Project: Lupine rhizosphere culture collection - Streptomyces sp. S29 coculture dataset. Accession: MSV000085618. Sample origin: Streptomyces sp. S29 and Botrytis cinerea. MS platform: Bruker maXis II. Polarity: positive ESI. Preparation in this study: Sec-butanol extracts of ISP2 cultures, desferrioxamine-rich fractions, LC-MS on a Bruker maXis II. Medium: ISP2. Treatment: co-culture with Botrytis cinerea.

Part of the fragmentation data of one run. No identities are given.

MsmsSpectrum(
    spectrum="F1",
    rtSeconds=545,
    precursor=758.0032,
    mz_values=[254.140, 265.162, 269.281, 276.152, 283.258, 300.225, 309.187, 313.306, 322.238, 333.185, 344.250, 357.332, 377.212, 397.240, 421.236, 745.410, 754.442, 754.942, 755.442, 755.525, 756.448, 758.004],
    intensity_values=[0.57, 0.43, 0.30, 0.29, 0.31, 0.47, 0.27, 1.00, 0.60, 0.75, 0.44, 0.74, 0.71, 0.25, 0.61, 0.25, 0.54, 0.36, 0.35, 0.29, 0.26, 0.99]
)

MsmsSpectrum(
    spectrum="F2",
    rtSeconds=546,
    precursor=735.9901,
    mz_values=[243.148, 254.140, 265.162, 269.280, 276.152, 300.224, 300.727, 309.187, 313.307, 322.238, 322.740, 333.185, 344.252, 357.332, 377.211, 419.220, 421.238, 732.429, 732.932, 733.432, 734.431, 735.989],
    intensity_values=[0.31, 0.52, 0.61, 0.27, 0.26, 0.58, 0.28, 0.50, 0.83, 0.48, 0.27, 0.66, 0.34, 0.75, 1.00, 0.27, 0.56, 0.55, 0.32, 0.31, 0.28, 0.73]
)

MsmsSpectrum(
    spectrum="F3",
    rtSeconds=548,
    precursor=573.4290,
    mz_values=[485.356, 486.360, 507.337, 508.339, 569.873, 573.429],
    intensity_values=[0.01, 0.01, 0.11, 0.02, 0.01, 1.00]
)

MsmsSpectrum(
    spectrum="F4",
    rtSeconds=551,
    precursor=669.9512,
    mz_values=[254.139, 265.162, 283.261, 300.224, 309.187, 313.308, 322.239, 333.185, 353.212, 357.333, 375.193, 377.211, 378.212, 419.220, 421.236, 427.206, 471.325, 657.362, 666.387, 666.888, 669.952],
    intensity_values=[0.41, 0.32, 0.39, 0.35, 0.30, 0.52, 0.26, 1.00, 0.28, 0.48, 0.37, 0.93, 0.26, 0.31, 0.90, 0.22, 0.28, 0.26, 0.21, 0.27, 0.27]
)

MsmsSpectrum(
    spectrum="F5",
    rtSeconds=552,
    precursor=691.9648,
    mz_values=[254.141, 265.161, 289.161, 309.276, 313.306, 314.310, 322.235, 333.185, 357.334, 375.194, 377.212, 421.237, 427.206, 471.329, 650.417, 688.403, 688.904, 689.411, 689.480, 689.508, 689.902, 691.965],
    intensity_values=[0.36, 0.38, 0.30, 0.30, 0.58, 0.27, 0.35, 0.67, 0.56, 0.29, 1.00, 0.47, 0.31, 0.26, 0.28, 0.56, 0.36, 0.27, 0.24, 0.34, 0.24, 0.29]
)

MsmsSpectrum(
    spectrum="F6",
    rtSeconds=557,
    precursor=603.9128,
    mz_values=[265.162, 289.159, 309.187, 313.309, 331.169, 333.185, 343.193, 357.334, 375.196, 377.212, 391.189, 419.222, 421.237, 427.299, 463.247, 471.229, 525.283, 551.296, 569.310, 599.440, 601.357, 602.358],
    intensity_values=[0.25, 0.29, 0.50, 0.53, 0.26, 0.58, 0.43, 0.34, 0.29, 1.00, 0.24, 0.31, 0.90, 0.27, 0.26, 0.62, 0.27, 0.30, 0.24, 0.31, 0.25, 0.30]
)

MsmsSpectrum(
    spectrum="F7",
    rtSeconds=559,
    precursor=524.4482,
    mz_values=[257.244, 283.272, 302.169, 318.991, 327.200, 365.232, 369.212, 371.157, 381.295, 385.170, 413.323, 449.109, 456.308, 459.276, 463.296, 507.425, 520.300, 521.326, 522.310, 522.336, 522.591],
    intensity_values=[0.15, 0.10, 0.15, 0.13, 0.11, 0.11, 0.14, 0.25, 0.13, 0.10, 0.12, 0.12, 0.13, 0.12, 0.29, 0.12, 0.17, 0.10, 0.10, 0.19, 1.00]
)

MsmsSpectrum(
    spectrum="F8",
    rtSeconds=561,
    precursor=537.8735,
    mz_values=[254.141, 265.163, 266.043, 302.167, 333.187, 357.330, 377.211, 421.236, 457.345, 458.349, 459.347, 463.244, 471.230, 485.341, 525.281, 533.411, 534.596, 535.292, 535.599, 536.317],
    intensity_values=[0.06, 0.07, 0.06, 0.07, 0.15, 0.07, 0.29, 0.13, 1.00, 0.24, 0.07, 0.07, 0.21, 0.07, 0.14, 0.07, 0.06, 0.07, 0.06, 0.06]
)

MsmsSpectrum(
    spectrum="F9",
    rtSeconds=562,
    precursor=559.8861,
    mz_values=[265.162, 302.164, 309.185, 329.202, 331.167, 333.186, 375.195, 377.210, 381.289, 421.239, 422.238, 427.203, 471.235, 485.384, 491.306, 493.323, 501.356, 525.284, 540.405, 557.396, 557.433, 558.330],
    intensity_values=[0.18, 0.22, 0.18, 0.15, 0.15, 0.41, 0.16, 0.35, 0.17, 0.20, 0.16, 0.32, 0.29, 0.15, 0.21, 0.15, 0.17, 0.35, 0.17, 1.00, 0.35, 0.22]
)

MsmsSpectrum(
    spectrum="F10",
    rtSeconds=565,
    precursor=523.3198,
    mz_values=[266.043, 309.270, 365.262, 366.265, 371.157, 381.295, 382.300, 403.278, 404.276, 455.203, 463.299, 464.302, 465.305, 485.354, 518.841, 519.342, 521.316, 523.320],
    intensity_values=[0.01, 0.01, 0.11, 0.03, 0.01, 0.08, 0.05, 0.06, 0.01, 0.01, 0.62, 0.19, 0.03, 0.02, 0.02, 0.09, 0.02, 1.00]
)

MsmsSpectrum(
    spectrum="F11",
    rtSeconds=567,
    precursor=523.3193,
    mz_values=[266.043, 283.172, 302.165, 309.279, 365.262, 366.264, 371.159, 381.296, 382.299, 403.279, 404.284, 463.299, 464.303, 465.309, 485.353, 486.361, 518.836, 519.342, 521.314, 521.330, 521.374, 523.319],
    intensity_values=[0.03, 0.03, 0.02, 0.03, 0.13, 0.05, 0.04, 0.12, 0.03, 0.08, 0.02, 0.55, 0.22, 0.03, 0.20, 0.03, 0.04, 0.06, 0.03, 0.03, 0.02, 1.00]
)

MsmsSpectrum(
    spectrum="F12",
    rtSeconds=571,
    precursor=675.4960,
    mz_values=[270.976, 294.931, 339.027, 377.213, 399.268, 485.355, 535.466, 536.468, 537.468, 670.951, 671.377, 671.420, 671.453, 671.958, 672.427, 672.471, 672.929, 673.436, 673.473, 675.496],
    intensity_values=[0.01, 0.01, 0.01, 0.01, 0.01, 0.02, 0.09, 0.03, 0.01, 0.02, 0.01, 0.01, 0.01, 0.01, 0.02, 0.01, 0.01, 0.01, 0.01, 1.00]
)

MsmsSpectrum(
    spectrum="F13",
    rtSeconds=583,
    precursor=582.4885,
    mz_values=[283.262, 285.274, 288.911, 296.324, 311.122, 316.181, 316.286, 357.209, 371.226, 383.265, 515.297, 516.604, 519.127, 539.280, 539.301, 578.366, 578.613, 579.488, 580.327, 580.501],
    intensity_values=[0.43, 0.46, 0.28, 0.30, 0.32, 0.37, 0.36, 0.39, 0.29, 0.30, 0.28, 0.42, 0.23, 0.23, 0.35, 0.32, 0.25, 1.00, 0.25, 0.33]
)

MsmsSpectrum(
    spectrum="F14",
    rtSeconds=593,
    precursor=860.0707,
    mz_values=[254.140, 265.161, 276.153, 297.312, 309.187, 314.242, 314.741, 333.186, 336.253, 336.755, 341.340, 358.265, 380.280, 385.364, 421.235, 852.057, 856.512, 857.009, 857.508, 857.590, 858.096, 860.071],
    intensity_values=[0.38, 0.12, 0.17, 0.12, 0.11, 0.19, 0.11, 0.12, 0.25, 0.11, 0.18, 0.18, 0.16, 0.18, 0.14, 0.11, 0.16, 0.29, 0.16, 0.14, 0.20, 1.00]
)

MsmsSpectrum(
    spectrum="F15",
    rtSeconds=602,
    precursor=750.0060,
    mz_values=[254.140, 265.161, 276.153, 314.240, 333.185, 336.254, 341.338, 358.266, 377.211, 385.363, 421.236, 701.388, 708.454, 716.446, 716.947, 746.443, 746.946, 747.445, 747.551, 747.949, 748.445, 750.005],
    intensity_values=[0.42, 0.33, 0.17, 0.34, 0.27, 0.33, 0.34, 0.19, 0.43, 0.33, 0.40, 0.23, 0.22, 0.17, 0.20, 0.64, 0.73, 0.39, 1.00, 0.16, 0.23, 0.45]
)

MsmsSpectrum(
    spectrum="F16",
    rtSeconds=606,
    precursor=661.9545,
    mz_values=[254.139, 314.240, 333.185, 341.338, 377.211, 389.247, 409.263, 419.221, 421.237, 447.288, 471.324, 485.339, 513.372, 613.333, 620.404, 621.412, 657.360, 658.393, 658.893, 659.393, 659.500, 660.395],
    intensity_values=[0.27, 0.30, 0.73, 0.45, 1.00, 0.56, 0.36, 0.42, 0.70, 0.61, 0.24, 0.25, 0.24, 0.37, 0.25, 0.39, 0.54, 0.62, 0.73, 0.49, 0.31, 0.31]
)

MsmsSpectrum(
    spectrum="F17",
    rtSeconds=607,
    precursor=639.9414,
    mz_values=[265.161, 297.312, 309.185, 333.184, 341.337, 377.211, 385.364, 419.221, 421.237, 457.307, 471.324, 569.309, 598.391, 613.333, 636.378, 636.882, 637.382, 638.387],
    intensity_values=[0.23, 0.23, 0.35, 0.49, 0.33, 1.00, 0.24, 0.22, 0.82, 0.26, 0.27, 0.25, 0.21, 0.51, 0.27, 0.31, 0.21, 0.32]
)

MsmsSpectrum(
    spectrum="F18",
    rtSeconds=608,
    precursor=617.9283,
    mz_values=[297.310, 309.189, 314.240, 333.185, 341.337, 375.194, 377.210, 378.215, 385.365, 419.222, 421.236, 443.290, 455.330, 525.283, 529.363, 569.307, 613.334, 614.337, 614.364, 614.866, 615.437, 616.373],
    intensity_values=[0.21, 0.33, 0.26, 0.66, 0.27, 0.20, 1.00, 0.21, 0.21, 0.24, 0.94, 0.20, 0.21, 0.26, 0.30, 0.32, 0.49, 0.21, 0.20, 0.31, 0.33, 0.20]
)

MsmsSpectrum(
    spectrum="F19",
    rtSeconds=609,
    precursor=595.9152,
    mz_values=[256.960, 333.185, 341.338, 371.224, 375.196, 377.210, 419.224, 421.235, 457.311, 463.245, 465.262, 513.373, 569.309, 594.362],
    intensity_values=[0.64, 0.47, 0.32, 0.26, 0.30, 1.00, 0.32, 0.97, 0.27, 0.25, 0.29, 0.27, 0.44, 0.37]
)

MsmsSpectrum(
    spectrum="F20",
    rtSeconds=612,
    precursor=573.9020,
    mz_values=[331.169, 333.185, 371.224, 377.210, 421.236, 422.241, 427.295, 429.274, 471.323, 487.316, 499.356, 525.282, 529.366, 543.382, 569.308, 570.311, 571.411, 571.443],
    intensity_values=[0.26, 0.82, 0.79, 0.96, 0.71, 0.35, 0.25, 0.26, 0.36, 0.26, 0.31, 0.45, 0.41, 0.42, 0.98, 0.28, 1.00, 0.35]
)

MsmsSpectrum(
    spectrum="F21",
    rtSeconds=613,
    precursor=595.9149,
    mz_values=[256.960, 333.184, 341.337, 377.210, 421.237, 422.238, 427.297, 443.292, 463.246, 471.323, 483.355, 515.351, 532.352, 532.852, 569.308, 570.315, 593.368, 593.392],
    intensity_values=[0.41, 0.62, 0.30, 1.00, 0.61, 0.31, 0.23, 0.24, 0.23, 0.30, 0.27, 0.31, 0.36, 0.26, 0.55, 0.26, 0.27, 0.52]
)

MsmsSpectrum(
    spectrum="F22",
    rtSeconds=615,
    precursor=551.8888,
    mz_values=[261.127, 333.186, 375.195, 377.210, 413.263, 415.271, 419.217, 421.238, 487.312, 525.282, 549.335, 549.368, 550.335],
    intensity_values=[0.35, 0.50, 0.39, 1.00, 0.61, 0.45, 0.54, 0.52, 0.54, 0.67, 0.38, 0.33, 0.43]
)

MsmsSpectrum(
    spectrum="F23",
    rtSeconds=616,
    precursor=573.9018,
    mz_values=[320.859, 331.167, 333.184, 371.223, 372.230, 375.194, 377.212, 409.193, 421.235, 422.239, 441.312, 443.291, 471.323, 513.365, 515.352, 525.285, 529.363, 557.394, 569.308, 571.412, 571.450],
    intensity_values=[0.08, 0.12, 0.19, 0.25, 0.11, 0.10, 0.20, 0.08, 0.35, 0.08, 0.08, 0.12, 0.10, 0.08, 0.09, 0.08, 0.10, 0.10, 0.33, 1.00, 0.21]
)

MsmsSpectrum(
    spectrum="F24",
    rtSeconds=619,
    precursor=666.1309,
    mz_values=[273.185, 302.204, 380.243, 389.247, 409.263, 409.764, 438.284, 447.286, 467.304, 467.807, 496.326, 503.311, 505.330, 525.346, 551.323, 563.370, 607.384, 621.410, 661.952, 662.455, 663.453, 664.431],
    intensity_values=[0.09, 0.14, 0.13, 0.15, 0.21, 0.09, 0.21, 0.24, 0.18, 0.09, 0.15, 0.07, 0.16, 0.08, 0.09, 0.16, 0.08, 0.15, 0.09, 0.08, 0.15, 1.00]
)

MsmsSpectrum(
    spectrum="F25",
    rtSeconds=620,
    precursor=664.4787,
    mz_values=[351.221, 371.234, 380.241, 389.247, 409.262, 409.765, 438.283, 447.288, 467.303, 467.805, 487.318, 496.325, 505.330, 525.345, 551.322, 554.367, 563.370, 607.386, 621.412, 622.415, 661.459, 662.462],
    intensity_values=[0.17, 0.14, 0.31, 0.35, 0.39, 0.16, 0.42, 0.45, 0.36, 0.14, 0.13, 0.28, 0.26, 0.15, 0.29, 0.12, 0.40, 0.24, 0.35, 0.16, 1.00, 0.42]
)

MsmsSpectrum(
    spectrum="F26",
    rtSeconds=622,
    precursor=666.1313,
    mz_values=[256.960, 351.221, 380.239, 389.247, 409.263, 439.199, 447.289, 495.260, 496.265, 505.329, 523.469, 551.323, 552.325, 553.328, 563.370, 607.384, 608.390, 621.411, 661.459, 662.462, 663.460, 664.433],
    intensity_values=[0.29, 0.07, 0.07, 0.19, 0.09, 0.08, 0.13, 0.53, 0.25, 0.07, 0.09, 0.88, 0.31, 0.10, 0.16, 0.59, 0.22, 0.07, 0.62, 1.00, 0.83, 0.73]
)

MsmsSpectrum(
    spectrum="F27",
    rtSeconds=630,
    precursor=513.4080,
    mz_values=[443.305, 470.243, 471.248, 472.241, 473.246, 488.255, 489.256, 490.250, 498.248, 500.251, 509.448, 510.339, 510.451, 510.842, 511.273, 511.392, 513.408],
    intensity_values=[0.02, 0.05, 0.01, 0.02, 0.01, 0.02, 0.01, 0.01, 0.01, 0.01, 0.04, 0.01, 0.02, 0.01, 0.01, 0.14, 1.00]
)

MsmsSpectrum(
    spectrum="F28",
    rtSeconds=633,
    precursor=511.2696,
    mz_values=[406.306, 417.168, 427.161, 470.243, 471.246, 472.242, 473.245, 488.253, 489.257, 490.252, 491.257, 498.249, 499.252, 500.248, 507.324, 508.327, 508.576, 509.336, 509.376, 509.448, 511.269],
    intensity_values=[0.09, 0.04, 0.02, 1.00, 0.33, 0.41, 0.10, 0.34, 0.10, 0.11, 0.02, 0.11, 0.03, 0.05, 0.14, 0.07, 0.02, 0.02, 0.02, 0.12, 0.12]
)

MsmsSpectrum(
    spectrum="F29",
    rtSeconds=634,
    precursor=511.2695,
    mz_values=[406.305, 417.169, 470.244, 471.246, 472.242, 473.245, 488.253, 489.256, 490.253, 491.253, 498.249, 499.252, 500.249, 501.250, 507.325, 508.327, 508.576, 509.354, 509.377, 509.452, 509.576, 511.270],
    intensity_values=[0.08, 0.03, 1.00, 0.41, 0.45, 0.08, 0.42, 0.15, 0.13, 0.04, 0.15, 0.04, 0.05, 0.02, 0.21, 0.06, 0.04, 0.02, 0.03, 0.13, 0.02, 0.13]
)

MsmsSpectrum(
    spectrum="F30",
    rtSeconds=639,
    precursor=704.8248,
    mz_values=[273.184, 351.222, 380.242, 389.247, 409.263, 409.764, 429.278, 438.282, 438.785, 447.289, 467.304, 467.805, 496.325, 496.826, 505.330, 506.333, 525.347, 554.367, 563.371, 621.413, 679.453, 680.459],
    intensity_values=[0.24, 0.48, 0.46, 0.57, 0.76, 0.35, 0.22, 1.00, 0.22, 0.84, 0.76, 0.21, 0.44, 0.34, 0.69, 0.22, 0.47, 0.24, 0.44, 0.65, 0.66, 0.23]
)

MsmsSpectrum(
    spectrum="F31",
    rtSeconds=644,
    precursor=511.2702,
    mz_values=[406.307, 417.169, 470.244, 471.247, 472.243, 473.244, 488.254, 489.257, 490.252, 491.255, 498.250, 499.254, 500.248, 507.325, 508.326, 509.448, 511.269],
    intensity_values=[0.05, 0.03, 1.00, 0.30, 0.35, 0.09, 0.32, 0.10, 0.11, 0.04, 0.12, 0.03, 0.03, 0.08, 0.02, 0.02, 0.09]
)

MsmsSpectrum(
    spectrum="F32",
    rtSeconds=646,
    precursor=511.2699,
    mz_values=[406.307, 417.169, 470.244, 471.246, 472.242, 473.244, 488.254, 489.257, 490.252, 491.255, 498.249, 499.252, 500.250, 507.325, 508.325, 509.448, 511.269],
    intensity_values=[0.07, 0.03, 1.00, 0.35, 0.38, 0.08, 0.40, 0.12, 0.15, 0.03, 0.13, 0.04, 0.05, 0.11, 0.05, 0.03, 0.13]
)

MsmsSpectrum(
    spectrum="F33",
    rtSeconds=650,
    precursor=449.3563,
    mz_values=[337.231, 338.235, 445.309, 446.238, 446.312, 446.373, 447.191, 447.289, 447.338, 447.387, 449.357],
    intensity_values=[0.04, 0.01, 0.03, 0.01, 0.03, 0.02, 0.01, 0.20, 0.02, 0.01, 1.00]
)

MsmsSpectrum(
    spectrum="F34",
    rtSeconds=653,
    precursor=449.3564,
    mz_values=[261.030, 337.233, 338.236, 387.774, 414.922, 445.310, 446.312, 446.374, 447.289, 447.343, 447.370, 449.356],
    intensity_values=[0.01, 0.04, 0.01, 0.01, 0.01, 0.05, 0.04, 0.02, 0.38, 0.02, 0.02, 1.00]
)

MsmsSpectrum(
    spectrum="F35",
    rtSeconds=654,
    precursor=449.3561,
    mz_values=[337.230, 365.388, 445.310, 446.311, 446.375, 447.288, 447.340, 447.371, 449.357],
    intensity_values=[0.04, 0.02, 0.09, 0.08, 0.05, 0.98, 0.07, 0.04, 1.00]
)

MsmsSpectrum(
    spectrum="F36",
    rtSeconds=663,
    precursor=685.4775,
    mz_values=[256.958, 313.195, 351.221, 351.720, 380.241, 389.247, 409.262, 409.765, 438.283, 438.786, 447.289, 467.303, 496.325, 496.827, 505.329, 525.345, 563.371, 564.375, 621.413, 679.453, 680.462, 683.428],
    intensity_values=[0.44, 0.28, 0.26, 0.32, 0.77, 0.74, 0.88, 0.42, 1.00, 0.33, 0.95, 0.86, 0.74, 0.29, 0.59, 0.41, 0.59, 0.29, 0.43, 0.71, 0.34, 0.78]
)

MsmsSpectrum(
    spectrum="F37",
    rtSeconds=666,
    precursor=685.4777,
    mz_values=[247.826, 273.184, 302.205, 351.221, 380.243, 389.246, 409.262, 409.765, 438.283, 438.785, 447.288, 467.304, 467.806, 496.324, 496.827, 505.330, 525.345, 525.848, 554.366, 563.372, 621.413, 679.453],
    intensity_values=[0.44, 0.54, 0.28, 0.29, 0.86, 0.65, 1.00, 0.50, 0.85, 0.53, 0.89, 0.98, 0.47, 0.82, 0.33, 0.63, 0.39, 0.27, 0.40, 0.53, 0.51, 0.95]
)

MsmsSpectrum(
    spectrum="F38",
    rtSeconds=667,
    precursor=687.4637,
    mz_values=[351.221, 371.236, 380.242, 380.744, 389.248, 409.263, 409.764, 438.283, 438.786, 447.289, 467.305, 467.806, 496.324, 496.827, 505.329, 525.345, 525.847, 554.366, 563.371, 621.412, 679.454, 687.464],
    intensity_values=[0.03, 0.02, 0.06, 0.03, 0.06, 0.07, 0.04, 0.07, 0.04, 0.06, 0.07, 0.04, 0.06, 0.03, 0.05, 0.03, 0.03, 0.03, 0.06, 0.05, 0.07, 1.00]
)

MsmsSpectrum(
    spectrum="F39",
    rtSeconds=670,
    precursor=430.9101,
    mz_values=[251.944, 294.937, 296.298, 309.273, 311.291, 359.216, 365.101, 427.298, 427.331, 428.333, 429.281, 429.315, 429.371],
    intensity_values=[0.05, 0.03, 0.03, 0.05, 0.10, 0.03, 0.09, 0.04, 0.05, 0.06, 0.05, 1.00, 0.03]
)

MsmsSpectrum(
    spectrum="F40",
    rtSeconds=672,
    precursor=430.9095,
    mz_values=[116.088, 279.092, 294.935, 311.291, 312.291, 365.104, 388.987, 427.337, 428.340, 429.280, 429.314],
    intensity_values=[0.15, 0.04, 0.05, 0.27, 0.04, 0.06, 0.05, 0.05, 0.04, 0.10, 1.00]
)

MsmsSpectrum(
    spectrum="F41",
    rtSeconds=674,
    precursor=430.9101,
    mz_values=[251.945, 309.275, 310.279, 311.291, 312.293, 365.102, 386.347, 429.313],
    intensity_values=[0.06, 0.44, 0.11, 0.80, 0.28, 0.15, 0.05, 1.00]
)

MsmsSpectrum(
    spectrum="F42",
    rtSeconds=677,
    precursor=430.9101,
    mz_values=[294.998, 309.276, 310.279, 311.292, 312.296, 313.297, 315.998, 319.183, 365.102, 427.330, 428.247, 428.325, 429.314],
    intensity_values=[0.03, 0.25, 0.11, 1.00, 0.15, 0.04, 0.03, 0.02, 0.09, 0.05, 0.03, 0.03, 0.50]
)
